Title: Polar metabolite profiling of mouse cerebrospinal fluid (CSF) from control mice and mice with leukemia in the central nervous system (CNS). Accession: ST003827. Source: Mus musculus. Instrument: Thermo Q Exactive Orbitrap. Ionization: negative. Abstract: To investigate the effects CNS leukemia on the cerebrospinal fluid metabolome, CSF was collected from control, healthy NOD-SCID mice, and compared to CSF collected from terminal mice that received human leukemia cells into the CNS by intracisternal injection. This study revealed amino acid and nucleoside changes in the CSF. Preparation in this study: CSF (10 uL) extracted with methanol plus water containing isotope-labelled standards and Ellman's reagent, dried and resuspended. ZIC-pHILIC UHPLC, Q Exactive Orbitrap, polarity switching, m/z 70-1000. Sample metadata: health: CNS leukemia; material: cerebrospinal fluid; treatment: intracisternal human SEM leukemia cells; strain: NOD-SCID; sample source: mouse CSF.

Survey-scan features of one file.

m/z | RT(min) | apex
395.167 | 6.21 | 7.8e5
275.972 | 6.21 | 7.0e5
168.984 | 6.21 | 6.6e5
237.062 | 6.21 | 6.5e5
88.107 | 6.21 | 6.4e5
492.983 | 6.21 | 6.0e5
584.977 | 6.21 | 4.4e5
98.994 | 6.21 | 4.2e5
276.017 | 6.23 | 4.8e6
394.758 | 6.24 | 2.3e6
99.009 | 6.24 | 2.1e6
627.950 | 6.24 | 4.9e5
243.051 | 6.24 | 4.8e5
509.016 | 6.24 | 4.2e5
203.083 | 6.26 | 1.3e6
201.041 | 6.26 | 9.2e5
395.054 | 6.26 | 6.9e5
148.044 | 6.29 | 1.4e6
304.978 | 6.29 | 7.1e5
130.023 | 6.29 | 5.5e5
154.058 | 6.32 | 1.8e6
365.000 | 6.32 | 6.3e5
271.035 | 6.32 | 6.2e5
394.825 | 6.32 | 5.8e5
233.982 | 6.32 | 5.7e5
84.331 | 6.32 | 4.8e5
201.088 | 6.34 | 1.0e6
394.764 | 6.34 | 9.9e5
394.878 | 6.34 | 9.1e5
395.046 | 6.34 | 5.6e5
726.996 | 6.37 | 5.2e5
594.979 | 6.37 | 4.6e5
217.036 | 6.37 | 4.2e5
152.985 | 6.37 | 4.1e5
171.005 | 6.39 | 2.5e6
403.069 | 6.39 | 7.5e5
152.035 | 6.39 | 5.8e5
231.051 | 6.39 | 5.4e5
87.996 | 6.39 | 4.5e5
203.037 | 6.39 | 4.3e5
159.030 | 6.42 | 3.7e6
131.035 | 6.42 | 5.1e5
80.965 | 6.42 | 5.0e5
184.025 | 6.42 | 4.8e5
289.074 | 6.42 | 4.8e5
582.019 | 6.45 | 2.0e6
289.038 | 6.45 | 1.9e6
141.019 | 6.45 | 1.8e6
99.009 | 6.45 | 1.7e6
89.002 | 6.45 | 1.6e6
148.994 | 6.45 | 1.1e6
187.033 | 6.45 | 1.0e6
813.926 | 6.45 | 8.6e5
233.048 | 6.45 | 6.8e5
394.916 | 6.45 | 6.4e5
551.043 | 6.45 | 5.3e5
237.125 | 6.45 | 4.9e5
322.687 | 6.45 | 4.6e5
91.029 | 6.47 | 3.5e6
566.978 | 6.47 | 9.0e5
689.027 | 6.47 | 5.9e5
181.072 | 6.47 | 5.2e5
280.104 | 6.47 | 5.0e5
588.040 | 6.47 | 4.8e5
242.079 | 6.47 | 4.2e5
761.971 | 6.47 | 4.0e5
395.179 | 6.50 | 9.5e5
492.983 | 6.50 | 4.6e5
171.988 | 6.50 | 4.4e5
243.032 | 6.53 | 2.9e6
201.058 | 6.53 | 1.2e6
157.062 | 6.53 | 1.1e6
122.025 | 6.53 | 6.4e5
219.068 | 6.53 | 6.4e5
148.033 | 6.53 | 6.3e5
168.013 | 6.53 | 5.4e5
189.041 | 6.53 | 5.2e5
261.049 | 6.53 | 4.8e5
166.054 | 6.53 | 4.8e5
153.020 | 6.53 | 4.1e5
115.021 | 6.55 | 2.8e6
139.051 | 6.55 | 7.5e5
329.069 | 6.55 | 4.1e5
89.047 | 6.58 | 1.8e6
433.081 | 6.58 | 1.3e6
263.058 | 6.58 | 5.2e5
556.983 | 6.58 | 4.4e5
107.999 | 6.58 | 4.2e5
89.021 | 6.61 | 3.7e6
242.036 | 6.61 | 8.6e5
275.058 | 6.61 | 8.3e5
288.054 | 6.61 | 8.2e5
214.053 | 6.61 | 7.6e5
89.015 | 6.61 | 6.7e5
229.083 | 6.61 | 6.2e5
89.034 | 6.61 | 5.6e5
303.054 | 6.61 | 5.3e5
82.030 | 6.61 | 4.6e5
161.009 | 6.63 | 2.9e6
217.053 | 6.63 | 1.8e6
359.080 | 6.63 | 1.6e6
262.046 | 6.63 | 1.6e6
198.041 | 6.63 | 7.6e5
199.991 | 6.63 | 5.2e5
358.083 | 6.63 | 4.9e5
366.971 | 6.63 | 4.0e5
187.049 | 6.66 | 3.2e6
89.047 | 6.66 | 1.3e6
287.058 | 6.66 | 1.2e6
98.025 | 6.66 | 1.2e6
585.012 | 6.66 | 7.8e5
192.998 | 6.66 | 6.3e5
133.031 | 6.66 | 4.9e5
168.030 | 6.66 | 4.2e5
297.883 | 6.66 | 4.0e5
391.071 | 6.68 | 8.6e5
253.093 | 6.68 | 7.4e5
163.061 | 6.69 | 3.4e6
172.025 | 6.69 | 2.1e6
179.056 | 6.69 | 1.2e6
261.079 | 6.69 | 9.5e5
394.751 | 6.69 | 6.4e5
203.037 | 6.69 | 6.2e5
175.025 | 6.69 | 5.9e5
627.949 | 6.69 | 4.6e5
125.007 | 6.69 | 4.0e5
260.046 | 6.71 | 4.1e6
245.047 | 6.71 | 9.6e5
114.024 | 6.71 | 7.5e5
319.085 | 6.71 | 6.8e5
345.064 | 6.71 | 6.7e5
216.056 | 6.71 | 5.9e5
288.918 | 6.71 | 5.0e5
335.079 | 6.71 | 4.9e5
277.074 | 6.74 | 1.5e6
148.994 | 6.74 | 9.4e5
154.051 | 6.74 | 5.3e5
137.036 | 6.74 | 4.9e5
158.046 | 6.76 | 5.3e5
416.948 | 6.79 | 3.0e6
275.980 | 6.79 | 1.6e6
303.974 | 6.79 | 1.3e6
273.976 | 6.79 | 1.2e6
261.981 | 6.79 | 9.8e5
277.996 | 6.79 | 9.2e5
395.941 | 6.79 | 8.0e5
221.013 | 6.79 | 7.7e5
301.012 | 6.79 | 5.8e5
122.025 | 6.79 | 5.3e5
154.963 | 6.79 | 5.3e5
395.054 | 6.79 | 5.1e5
185.969 | 6.79 | 4.5e5
242.982 | 6.79 | 4.3e5
379.007 | 6.79 | 4.0e5
243.062 | 6.82 | 3.5e6
89.027 | 6.82 | 2.6e6
153.031 | 6.84 | 6.9e5
460.901 | 6.84 | 6.0e5
138.020 | 6.87 | 3.0e6
99.009 | 6.87 | 1.4e6
221.067 | 6.87 | 7.9e5
146.018 | 6.87 | 4.4e5
118.999 | 6.90 | 5.3e5
122.025 | 6.90 | 4.9e5
89.002 | 6.92 | 5.3e5
271.027 | 6.95 | 4.5e5
155.010 | 6.98 | 2.5e6
213.982 | 6.98 | 1.0e6
295.885 | 6.98 | 5.6e5
568.983 | 7.00 | 1.0e6
89.021 | 7.00 | 8.0e5
173.001 | 7.00 | 7.5e5
178.044 | 7.00 | 5.3e5
197.977 | 7.00 | 4.1e5
458.903 | 7.03 | 8.8e5
134.046 | 7.03 | 6.4e5
270.102 | 7.03 | 4.7e5
89.027 | 7.06 | 8.0e5
287.041 | 7.08 | 3.1e6
306.064 | 7.08 | 6.9e5
201.026 | 7.11 | 2.2e6
369.008 | 7.11 | 7.4e5
451.074 | 7.11 | 7.2e5
421.063 | 7.11 | 4.3e5
175.013 | 7.14 | 1.7e6
173.002 | 7.14 | 1.0e6
217.003 | 7.14 | 5.4e5
435.079 | 7.14 | 5.3e5
351.075 | 7.16 | 4.6e6
430.018 | 7.16 | 1.7e6
279.053 | 7.16 | 1.3e6
355.052 | 7.16 | 1.1e6
290.069 | 7.16 | 1.0e6
280.104 | 7.16 | 8.9e5
411.043 | 7.16 | 6.8e5
178.072 | 7.16 | 6.0e5
72.993 | 7.16 | 4.9e5
397.026 | 7.16 | 4.8e5
206.067 | 7.16 | 4.3e5
217.083 | 7.16 | 4.2e5
345.027 | 7.18 | 2.4e6
306.053 | 7.18 | 1.5e6
350.078 | 7.18 | 1.1e6
403.089 | 7.18 | 6.1e5
317.033 | 7.18 | 5.4e5
392.101 | 7.18 | 4.4e5
327.057 | 7.19 | 4.7e6
215.020 | 7.19 | 4.5e6
122.086 | 7.19 | 3.9e6
116.035 | 7.19 | 3.9e6
369.014 | 7.19 | 2.5e6
127.999 | 7.19 | 6.8e5
191.039 | 7.19 | 6.8e5
266.999 | 7.19 | 6.6e5
432.083 | 7.19 | 4.3e5
320.068 | 7.19 | 4.3e5
465.070 | 7.21 | 1.9e6
259.046 | 7.22 | 1.7e6
290.058 | 7.22 | 1.7e6
271.057 | 7.22 | 7.8e5
172.062 | 7.22 | 7.7e5
403.069 | 7.22 | 7.4e5
305.069 | 7.22 | 6.7e5
473.075 | 7.22 | 6.5e5
386.974 | 7.22 | 6.0e5
378.074 | 7.22 | 6.0e5
333.063 | 7.22 | 5.1e5
391.089 | 7.22 | 5.0e5
421.099 | 7.22 | 4.2e5
373.059 | 7.22 | 4.0e5
293.014 | 7.22 | 4.0e5
507.081 | 7.24 | 2.1e6
379.069 | 7.24 | 1.9e6
391.070 | 7.24 | 1.4e6
406.069 | 7.24 | 1.1e6
364.058 | 7.24 | 1.1e6
539.008 | 7.24 | 9.6e5
421.080 | 7.24 | 9.1e5
322.123 | 7.24 | 5.8e5
334.022 | 7.24 | 5.5e5
506.083 | 7.24 | 4.2e5
730.993 | 7.24 | 3.9e6
187.073 | 7.24 | 2.8e6
151.051 | 7.24 | 2.1e6
362.042 | 7.24 | 1.9e6
315.073 | 7.24 | 1.8e6
229.036 | 7.24 | 1.7e6
313.057 | 7.24 | 1.7e6
363.075 | 7.24 | 1.7e6
437.075 | 7.24 | 1.6e6
588.040 | 7.24 | 1.5e6
143.035 | 7.24 | 1.5e6
169.018 | 7.24 | 1.4e6
349.059 | 7.24 | 1.2e6
347.044 | 7.24 | 1.2e6
368.982 | 7.24 | 1.2e6
258.062 | 7.24 | 1.1e6
203.056 | 7.24 | 1.1e6
91.249 | 7.24 | 1.1e6
463.090 | 7.24 | 1.1e6
495.081 | 7.24 | 1.1e6
73.030 | 7.24 | 1.0e6
569.020 | 7.24 | 1.0e6
303.073 | 7.24 | 9.7e5
283.046 | 7.24 | 9.6e5
479.085 | 7.24 | 9.0e5
237.062 | 7.24 | 8.9e5
169.062 | 7.24 | 8.9e5
434.063 | 7.24 | 8.8e5
451.091 | 7.24 | 8.5e5
202.072 | 7.24 | 8.3e5
347.063 | 7.24 | 7.8e5
318.064 | 7.24 | 7.6e5
257.011 | 7.24 | 7.2e5
504.987 | 7.24 | 7.1e5
231.032 | 7.24 | 7.1e5
273.062 | 7.24 | 6.9e5
127.040 | 7.24 | 6.3e5
417.069 | 7.24 | 6.0e5
511.089 | 7.24 | 6.0e5
418.081 | 7.24 | 4.8e5
393.085 | 7.24 | 4.6e5
402.072 | 7.24 | 4.2e5
334.990 | 7.24 | 4.0e5
329.019 | 7.26 | 4.1e6
319.048 | 7.26 | 3.6e6
300.073 | 7.26 | 3.4e6
393.049 | 7.26 | 2.8e6
395.047 | 7.26 | 2.8e6
435.060 | 7.26 | 2.0e6
329.052 | 7.26 | 1.3e6
400.056 | 7.26 | 1.1e6
447.060 | 7.26 | 7.1e5
579.102 | 7.26 | 6.9e5
275.058 | 7.26 | 6.7e5
618.052 | 7.26 | 5.7e5
436.091 | 7.26 | 5.7e5
436.078 | 7.26 | 5.5e5
416.052 | 7.26 | 5.1e5
320.080 | 7.26 | 5.0e5
274.038 | 7.26 | 4.8e5
379.053 | 7.26 | 4.0e5
189.041 | 7.27 | 4.7e6
204.052 | 7.27 | 4.6e6
133.014 | 7.27 | 4.0e6
201.041 | 7.27 | 3.9e6
364.968 | 7.27 | 3.8e6
173.026 | 7.27 | 3.7e6
292.011 | 7.27 | 3.7e6
277.038 | 7.27 | 3.7e6
364.973 | 7.27 | 3.3e6
155.046 | 7.27 | 3.1e6
174.041 | 7.27 | 3.1e6
246.030 | 7.27 | 3.0e6
249.062 | 7.27 | 2.9e6
276.053 | 7.27 | 2.8e6
364.070 | 7.27 | 2.4e6
557.019 | 7.27 | 2.4e6
318.051 | 7.27 | 2.3e6
199.025 | 7.27 | 2.3e6
142.015 | 7.27 | 2.1e6
247.046 | 7.27 | 2.0e6
333.047 | 7.27 | 1.6e6
401.040 | 7.27 | 1.6e6
106.981 | 7.27 | 1.6e6
273.073 | 7.27 | 1.5e6
83.014 | 7.27 | 1.5e6
387.059 | 7.27 | 1.5e6
155.035 | 7.27 | 1.4e6
272.972 | 7.27 | 1.4e6
364.961 | 7.27 | 1.4e6
274.057 | 7.27 | 1.4e6
377.073 | 7.27 | 1.3e6
361.045 | 7.27 | 1.3e6
125.991 | 7.27 | 1.2e6
122.007 | 7.27 | 1.2e6
139.999 | 7.27 | 1.2e6
132.030 | 7.27 | 1.1e6
264.073 | 7.27 | 1.1e6
188.057 | 7.27 | 1.1e6
137.036 | 7.27 | 1.1e6
234.062 | 7.27 | 1.0e6
271.046 | 7.27 | 1.0e6
167.005 | 7.27 | 1.0e6
461.061 | 7.27 | 1.0e6
262.057 | 7.27 | 1.0e6
395.064 | 7.27 | 1.0e6
246.062 | 7.27 | 1.0e6
452.041 | 7.27 | 1.0e6
183.030 | 7.27 | 9.9e5
131.035 | 7.27 | 9.6e5
276.042 | 7.27 | 9.4e5
225.041 | 7.27 | 9.4e5
357.048 | 7.27 | 9.2e5
394.081 | 7.27 | 9.1e5
244.047 | 7.27 | 8.9e5
365.180 | 7.27 | 8.8e5
344.030 | 7.27 | 8.7e5
385.090 | 7.27 | 8.6e5
255.062 | 7.27 | 8.5e5
184.025 | 7.27 | 8.0e5
409.080 | 7.27 | 8.0e5
232.046 | 7.27 | 7.9e5
220.083 | 7.27 | 7.8e5
230.067 | 7.27 | 7.3e5
202.036 | 7.27 | 7.2e5
435.095 | 7.27 | 7.1e5
392.053 | 7.27 | 6.8e5
218.067 | 7.27 | 6.7e5
345.064 | 7.27 | 6.5e5
332.062 | 7.27 | 6.4e5
419.084 | 7.27 | 6.4e5
561.092 | 7.27 | 6.4e5
327.036 | 7.27 | 6.3e5
144.067 | 7.27 | 6.1e5
343.033 | 7.27 | 6.1e5
300.041 | 7.27 | 6.0e5
464.073 | 7.27 | 6.0e5
256.046 | 7.27 | 5.9e5
477.053 | 7.27 | 5.8e5
228.052 | 7.27 | 5.8e5
270.062 | 7.27 | 5.8e5
123.015 | 7.27 | 5.7e5
364.809 | 7.27 | 5.6e5
389.041 | 7.27 | 5.5e5
173.046 | 7.27 | 5.4e5
509.096 | 7.27 | 5.2e5
551.106 | 7.27 | 5.0e5
475.091 | 7.27 | 4.8e5
431.051 | 7.27 | 4.7e5
319.035 | 7.27 | 4.6e5
291.008 | 7.27 | 4.3e5
386.093 | 7.27 | 4.3e5
407.084 | 7.27 | 4.2e5
457.066 | 7.27 | 4.1e5
268.046 | 7.27 | 4.0e5
419.065 | 7.29 | 3.1e6
593.961 | 7.29 | 3.0e6
301.038 | 7.29 | 2.0e6
345.047 | 7.29 | 1.1e6
